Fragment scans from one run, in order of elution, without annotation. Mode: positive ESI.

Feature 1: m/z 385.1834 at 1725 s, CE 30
mz,intensity
97.0648,93
109.0646,100
112.0946,76
162.0860,63
163.0712,61
326.8113,72

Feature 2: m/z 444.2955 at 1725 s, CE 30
mz,intensity
84.8660,40
88.1121,100
102.1279,48
321.9669,46
391.8987,48

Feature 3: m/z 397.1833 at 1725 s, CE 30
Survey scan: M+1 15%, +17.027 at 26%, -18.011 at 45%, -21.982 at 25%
mz,intensity
53.9913,90
78.0687,95
125.0937,96
209.1976,99
372.1477,100

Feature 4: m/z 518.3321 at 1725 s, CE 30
mz,intensity
88.1117,100
110.5345,64
234.2112,63
353.0814,70

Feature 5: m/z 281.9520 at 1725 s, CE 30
mz,intensity
58.8674,21
74.6597,24
104.9925,100
117.1893,22
139.5469,22
184.1136,23
250.4971,26

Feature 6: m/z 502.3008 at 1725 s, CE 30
mz,intensity
88.1121,100
107.3612,66
140.1383,79

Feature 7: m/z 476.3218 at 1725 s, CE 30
mz,intensity
59.0604,100
74.0965,72
97.0647,82
195.1035,76
206.2381,62
266.7226,68

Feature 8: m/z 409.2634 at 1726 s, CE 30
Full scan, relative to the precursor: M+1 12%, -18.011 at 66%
mz,intensity
67.7703,95
69.4049,82
75.3613,79
86.6531,87
173.9666,100
179.2845,93
232.5203,84
297.0909,92

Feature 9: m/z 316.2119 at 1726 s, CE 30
mz,intensity
82.0805,85
102.0912,96
113.0588,100
120.9703,90
316.2146,92

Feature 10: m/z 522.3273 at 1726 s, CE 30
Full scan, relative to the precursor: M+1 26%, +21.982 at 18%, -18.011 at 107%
mz,intensity
59.0598,64
88.1121,55
97.0651,69
99.0438,100
123.0804,87
445.5219,51
470.8473,54

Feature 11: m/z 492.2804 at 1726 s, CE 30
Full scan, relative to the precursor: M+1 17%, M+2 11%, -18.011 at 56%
mz,intensity
74.0965,58
88.1119,100
123.0800,57
129.1452,64
188.1907,61
276.9591,65
485.7995,49

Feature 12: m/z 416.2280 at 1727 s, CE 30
mz,intensity
88.1121,100
97.0648,38
100.9871,35
172.8050,36
314.2175,42
360.9623,43

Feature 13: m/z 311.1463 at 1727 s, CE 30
mz,intensity
67.0933,54
101.0462,65
119.9364,56
123.0416,57
237.1083,72
311.1489,100

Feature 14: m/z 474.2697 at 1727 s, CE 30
mz,intensity
55.0376,35
74.0962,59
87.1177,48
88.1121,100
99.0445,57
123.0794,43

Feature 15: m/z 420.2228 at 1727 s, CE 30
mz,intensity
50.9809,67
59.0604,65
74.0968,100
87.0577,57
97.0647,93
99.0438,85
115.0749,74
124.1372,58

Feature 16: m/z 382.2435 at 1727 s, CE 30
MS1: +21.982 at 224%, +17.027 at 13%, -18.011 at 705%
mz,intensity
96.0322,85
209.9272,90
270.0818,79
273.1612,100

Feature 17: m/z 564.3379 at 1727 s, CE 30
mz,intensity
66.9852,65
88.1121,100
108.4038,69
191.4968,78
279.5958,79
437.9972,73

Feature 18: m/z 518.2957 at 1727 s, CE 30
mz,intensity
88.1119,100
229.8328,42
300.2187,45
471.7929,47

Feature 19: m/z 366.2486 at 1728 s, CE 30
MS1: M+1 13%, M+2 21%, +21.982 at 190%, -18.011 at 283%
mz,intensity
97.0656,100
277.2044,90

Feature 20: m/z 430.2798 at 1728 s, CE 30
mz,intensity
54.1091,33
59.0605,35
61.3726,33
72.5331,28
80.7236,28
88.1120,100
91.7647,31
92.5944,31
148.4960,29
172.4734,28
191.5242,32
206.4736,29
224.6592,29
382.9841,33

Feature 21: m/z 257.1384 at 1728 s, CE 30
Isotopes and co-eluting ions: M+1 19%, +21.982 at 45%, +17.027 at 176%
mz,intensity
177.0064,100

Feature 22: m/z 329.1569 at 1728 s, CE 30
mz,intensity
122.1221,63
182.1887,57
197.0773,100
277.1147,64

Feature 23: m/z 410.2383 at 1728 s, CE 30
mz,intensity
63.3121,83
72.3934,88
83.5082,78
101.9895,89
104.7100,80
120.2886,90
154.9918,100
185.6550,98
186.8945,84
387.5401,81

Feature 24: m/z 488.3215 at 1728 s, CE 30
mz,intensity
59.0604,82
67.0736,48
87.8763,57
88.1120,100
123.0795,64
169.1231,56
190.8146,51
387.9655,52
430.2227,57

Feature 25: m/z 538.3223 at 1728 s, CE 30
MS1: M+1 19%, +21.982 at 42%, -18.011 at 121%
mz,intensity
64.9595,100
97.0645,90
107.9984,89
115.0754,96
257.0646,84

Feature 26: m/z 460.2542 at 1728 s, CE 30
mz,intensity
52.9607,39
59.0601,54
74.0961,45
88.1122,100
119.0847,44
381.8454,43
440.0252,53

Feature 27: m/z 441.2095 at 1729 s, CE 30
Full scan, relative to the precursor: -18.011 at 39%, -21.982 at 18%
mz,intensity
50.2951,71
55.1241,74
56.2908,80
290.3409,82
389.0822,100

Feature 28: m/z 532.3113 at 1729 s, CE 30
mz,intensity
59.0604,44
88.1118,100
167.1030,52
169.0873,42
401.6907,41

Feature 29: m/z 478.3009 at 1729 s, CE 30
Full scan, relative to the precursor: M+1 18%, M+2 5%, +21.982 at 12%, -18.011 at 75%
mz,intensity
59.0609,35
64.8998,35
84.9380,33
85.0100,43
97.0119,35
97.0646,100
99.0434,70
115.0755,33
153.0650,31
235.9489,34

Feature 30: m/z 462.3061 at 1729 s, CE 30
mz,intensity
58.0710,28
74.0965,33
88.1118,100
97.0645,48
99.0437,50
101.0597,55
102.1276,48
113.0581,31
123.0803,34
200.8367,29
359.9834,33

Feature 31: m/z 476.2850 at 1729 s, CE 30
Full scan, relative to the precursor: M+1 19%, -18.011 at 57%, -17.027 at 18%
mz,intensity
59.0603,69
88.0942,40
88.1119,100
92.9505,39
97.0644,79
123.0810,66
419.8138,38
442.0362,41

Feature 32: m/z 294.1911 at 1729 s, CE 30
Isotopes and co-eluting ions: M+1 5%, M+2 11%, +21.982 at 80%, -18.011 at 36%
mz,intensity
81.1628,100
196.4914,99

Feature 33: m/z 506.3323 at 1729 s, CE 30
mz,intensity
88.1119,100
97.0649,71
102.5585,44
107.2270,49
123.0813,49
179.4797,48

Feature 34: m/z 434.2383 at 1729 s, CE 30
mz,intensity
59.0605,40
74.0964,100
88.1120,87
97.0651,34
99.0442,36
187.9202,29
419.7928,40

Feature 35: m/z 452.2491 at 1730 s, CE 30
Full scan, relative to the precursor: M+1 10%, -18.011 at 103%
mz,intensity
69.8714,100
76.6645,94
153.0903,88
175.6372,95

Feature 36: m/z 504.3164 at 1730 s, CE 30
mz,intensity
59.0602,27
84.9836,27
88.1119,100
123.0807,37

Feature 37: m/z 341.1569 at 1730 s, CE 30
mz,intensity
54.1417,63
58.4172,45
63.8056,51
132.0718,55
282.0628,51
341.1590,100

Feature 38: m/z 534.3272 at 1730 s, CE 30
mz,intensity
97.0646,93
123.0795,100
151.9530,76
177.8489,71
203.9294,72

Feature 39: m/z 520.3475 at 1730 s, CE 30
mz,intensity
88.1121,100
144.1635,72
199.9644,69
259.9125,66
357.7619,65

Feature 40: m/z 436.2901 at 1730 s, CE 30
mz,intensity
59.0602,70
74.0966,100
75.0153,55
94.1176,50
97.0648,84
113.0600,74
162.1578,50
381.3103,62

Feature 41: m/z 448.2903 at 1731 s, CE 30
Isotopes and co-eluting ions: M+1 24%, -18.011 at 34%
mz,intensity
74.0967,19
88.1118,100
97.0642,27
99.0440,27

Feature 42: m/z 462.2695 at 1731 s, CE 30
mz,intensity
88.1121,94
93.8857,53
97.0646,91
99.0438,94
102.1276,100
106.9771,61
289.0285,62

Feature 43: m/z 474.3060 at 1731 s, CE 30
mz,intensity
59.0605,45
74.0963,48
88.1120,100
97.0643,39
364.2850,39

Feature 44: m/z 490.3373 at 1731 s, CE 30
mz,intensity
59.0604,75
88.1119,100
123.1169,46
244.8327,36

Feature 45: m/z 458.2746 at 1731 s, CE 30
mz,intensity
88.1119,100
111.8478,52
136.0897,57

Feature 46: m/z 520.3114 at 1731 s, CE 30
mz,intensity
59.0606,80
88.1118,100
99.0439,80
101.0589,69
106.8770,61
348.8063,67

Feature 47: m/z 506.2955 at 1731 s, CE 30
mz,intensity
69.9461,34
88.1120,100
97.0647,57
99.0437,44
251.9168,33
488.1509,44

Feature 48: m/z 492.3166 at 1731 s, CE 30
mz,intensity
74.2525,81
88.1119,100
115.0766,83

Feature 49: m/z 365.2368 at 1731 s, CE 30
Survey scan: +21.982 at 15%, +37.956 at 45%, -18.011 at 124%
mz,intensity
50.2833,100
54.2866,85
57.8961,76

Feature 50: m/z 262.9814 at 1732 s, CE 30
mz,intensity
55.0117,20
77.8792,21
104.9920,100
127.0754,41
177.7951,22
227.0022,21

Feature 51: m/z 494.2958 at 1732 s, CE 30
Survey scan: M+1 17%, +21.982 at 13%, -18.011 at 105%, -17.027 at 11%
mz,intensity
58.4516,79
70.9239,79
76.8201,73
229.0501,100

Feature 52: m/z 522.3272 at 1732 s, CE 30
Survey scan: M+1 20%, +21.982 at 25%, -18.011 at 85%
mz,intensity
72.8942,75
88.1120,81
97.0645,83
99.0444,100
362.9614,76

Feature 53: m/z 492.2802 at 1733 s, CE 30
mz,intensity
59.0604,100
99.0444,79
117.0155,71
123.0800,92
137.0972,92
452.2457,82

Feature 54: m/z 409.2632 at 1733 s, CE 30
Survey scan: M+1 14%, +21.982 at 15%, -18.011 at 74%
mz,intensity
100.9715,87
120.0995,100
131.1511,94
135.8928,97
247.0692,84
296.7314,90

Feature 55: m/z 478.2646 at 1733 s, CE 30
mz,intensity
87.9466,90
99.0444,88
177.0179,100
266.0773,97

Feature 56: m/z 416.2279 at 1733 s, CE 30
mz,intensity
88.1118,100
138.9351,43
256.0874,48
322.6812,48

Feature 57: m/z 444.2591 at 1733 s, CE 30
mz,intensity
54.1788,44
59.0602,64
88.1118,100

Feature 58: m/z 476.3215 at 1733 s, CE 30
mz,intensity
74.0965,96
88.1117,70
97.0644,76
123.0805,100
286.0311,67
312.1105,64

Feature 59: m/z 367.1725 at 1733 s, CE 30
mz,intensity
53.0436,83
56.9791,83
85.9291,100
86.9013,85
107.0530,84
114.0450,86
128.9613,86
132.8868,81
138.9253,96
162.0802,82
183.7981,84
202.9548,88
225.1715,81
242.9816,89
273.9196,81
325.7328,88
349.3028,91
367.1691,98

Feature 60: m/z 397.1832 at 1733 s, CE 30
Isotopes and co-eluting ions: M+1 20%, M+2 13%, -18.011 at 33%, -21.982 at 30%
mz,intensity
53.8387,86
54.8816,83
60.7863,89
67.2064,93
124.5716,82
369.8563,100

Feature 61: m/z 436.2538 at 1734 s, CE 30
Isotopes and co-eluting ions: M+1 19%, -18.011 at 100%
mz,intensity
74.0963,77
78.0196,67
99.0434,100
249.1993,58
383.6598,58

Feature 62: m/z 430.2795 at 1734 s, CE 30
mz,intensity
74.0964,62
88.1115,100
110.4081,46
230.9528,56

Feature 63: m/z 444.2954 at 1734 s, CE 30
mz,intensity
88.1121,100
206.1390,28
330.8075,33
370.7899,40
407.3687,34

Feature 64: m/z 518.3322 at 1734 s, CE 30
mz,intensity
59.0603,83
88.1120,100
97.0649,77
102.1273,64
513.9590,69

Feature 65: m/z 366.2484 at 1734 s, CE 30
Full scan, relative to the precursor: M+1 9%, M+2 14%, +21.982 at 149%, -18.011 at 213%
mz,intensity
52.1237,79
55.6219,100
60.8820,77
76.8193,82
88.4020,93
131.0602,91
160.4141,81
160.9471,83

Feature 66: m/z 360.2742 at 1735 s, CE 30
mz,intensity
59.0604,60
88.1120,100
97.0649,82
99.0436,70
123.0804,73

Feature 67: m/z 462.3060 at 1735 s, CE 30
mz,intensity
78.9371,39
85.0928,40
88.1120,100
97.0650,65
99.0437,49

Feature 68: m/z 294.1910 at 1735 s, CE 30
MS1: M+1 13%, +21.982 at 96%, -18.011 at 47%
mz,intensity
66.5163,97
95.9966,97
128.4344,82
186.0658,100
221.1163,85

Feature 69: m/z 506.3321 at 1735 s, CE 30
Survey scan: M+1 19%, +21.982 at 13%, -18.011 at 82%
mz,intensity
88.1120,100
97.0648,51
123.0796,33
293.8283,33
434.0551,31

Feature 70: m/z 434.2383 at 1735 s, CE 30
mz,intensity
78.9293,33
88.1120,100
97.0647,39
123.0805,80
255.3218,38
348.9301,41

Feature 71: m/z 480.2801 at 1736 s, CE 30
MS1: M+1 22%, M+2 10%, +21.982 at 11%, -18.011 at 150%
mz,intensity
99.0438,100
108.5323,77
121.8754,74
131.9647,79

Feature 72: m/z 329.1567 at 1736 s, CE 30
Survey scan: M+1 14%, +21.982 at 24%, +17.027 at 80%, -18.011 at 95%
mz,intensity
61.1990,88
78.1514,84
80.3903,100
111.1562,97
113.3468,98
132.3007,81
194.0916,91

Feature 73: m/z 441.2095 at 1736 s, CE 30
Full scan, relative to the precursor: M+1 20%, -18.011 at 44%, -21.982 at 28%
mz,intensity
56.9246,100
59.5769,81
148.3973,84
152.7489,84

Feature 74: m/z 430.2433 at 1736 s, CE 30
mz,intensity
74.0960,33
88.1120,100
88.9875,30
110.0871,31
281.1739,31
389.4413,43

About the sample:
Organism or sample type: Caenorhabditis elegans
Instrument: Thermo Orbitrap ID-X Tribrid
This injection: genotype: osm-8(dr170) mutant; material: whole worms (day 1 adults); method: positive mode lipidomics, C18; time: day 1 adult; medium: NGM plates with OP50, 51 mM NaCl; sample source: C.Elegans tissue
Title: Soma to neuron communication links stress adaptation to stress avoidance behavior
